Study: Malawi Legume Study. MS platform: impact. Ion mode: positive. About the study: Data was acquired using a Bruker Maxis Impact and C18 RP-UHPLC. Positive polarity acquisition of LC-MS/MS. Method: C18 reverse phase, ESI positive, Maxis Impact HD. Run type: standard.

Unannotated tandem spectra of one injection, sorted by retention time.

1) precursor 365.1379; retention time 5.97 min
84.9613/85
154.9371/88
168.0394/50
189.0827/75
190.9672/119
233.1985/72
235.0259/66
248.0113/88
253.9391/60
277.0080/60
309.2085/85
311.9545/60
326.9929/72
331.0898/75
337.2131/69
363.1464/53
365.1393/999

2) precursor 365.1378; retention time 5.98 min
145.0185/62
158.9649/48
202.0713/90
243.1004/56
263.9940/87
276.9231/48
279.1365/45
296.1823/73
320.9174/48
321.2069/62
324.0851/48
326.8501/51
345.1085/85
346.0259/68
349.0490/59
353.1573/82
353.2061/48
353.2419/56
359.1251/76
365.1370/999

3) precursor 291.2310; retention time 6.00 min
88.0408/85
170.0699/81
172.9541/63
194.0828/56
196.0146/132
211.8407/88
230.8828/56
231.9712/56
234.9121/60
246.0189/94
248.1272/75
265.8507/56
271.0120/119
273.2544/81
291.2325/999

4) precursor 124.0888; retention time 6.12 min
102.9689/42
109.0543/46
113.9599/42
124.0861/999

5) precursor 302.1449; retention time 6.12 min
107.0503/606
125.0890/999
136.9279/908
156.0407/545
175.0174/515
243.2872/545
261.8796/575
283.0620/575
285.0773/757
294.9646/484
297.8506/727

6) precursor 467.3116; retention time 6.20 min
117.0947/72
176.1150/50
198.1265/42
244.8365/38
262.9346/58
265.2723/36
285.1710/38
285.2368/44
288.0949/56
294.3025/44
313.2804/46
324.8512/56
329.1341/52
348.0444/42
357.1133/32
386.1833/66
403.2393/48
410.9062/34
411.0292/56
411.1514/48
419.9995/32
422.8390/52
422.9722/32
425.7536/56
427.9762/36
437.3252/76
445.9791/34
451.2924/40
460.2256/34
463.2016/42
464.2430/34
464.2792/52
464.8151/88
465.3707/32
467.3090/999

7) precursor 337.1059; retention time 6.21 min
123.0792/31
153.8827/25
177.0152/44
195.0272/37
203.0613/47
206.0324/37
235.9578/35
279.0534/23
285.1418/37
286.9821/34
295.9736/44
312.8890/34
313.1946/40
331.0475/40
335.2385/50
337.1059/999

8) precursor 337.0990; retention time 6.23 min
145.9582/439
154.0188/560
161.0035/414
180.0899/488
197.0255/560
208.9656/390
223.0190/512
227.0452/512
251.1168/585
256.0071/609
289.8727/414
291.8072/512
291.9765/999
292.9409/414
298.0233/512
304.7637/390
318.9198/609
335.1808/560

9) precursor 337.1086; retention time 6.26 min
80.9486/24
120.0610/35
121.0253/33
136.0772/34
162.9445/25
163.0157/25
196.9533/24
218.0436/23
230.8493/20
234.0289/27
236.0633/20
236.9418/22
242.9748/34
283.9373/32
295.1855/19
296.1288/31
313.2008/26
331.2095/27
337.1071/999

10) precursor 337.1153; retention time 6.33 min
99.9861/676
163.1230/734
191.0242/587
256.9092/617
271.0532/587
273.9528/999
285.9380/617
292.0566/940
300.9889/881

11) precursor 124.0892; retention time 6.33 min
83.0575/88
107.0590/56
124.0878/999

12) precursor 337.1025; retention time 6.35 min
139.0168/24
163.0056/34
197.9337/37
209.1231/38
238.0890/24
241.0444/30
247.9562/38
275.0896/24
302.9229/21
308.8979/24
310.8196/30
335.1394/20
335.2211/40
337.1058/999
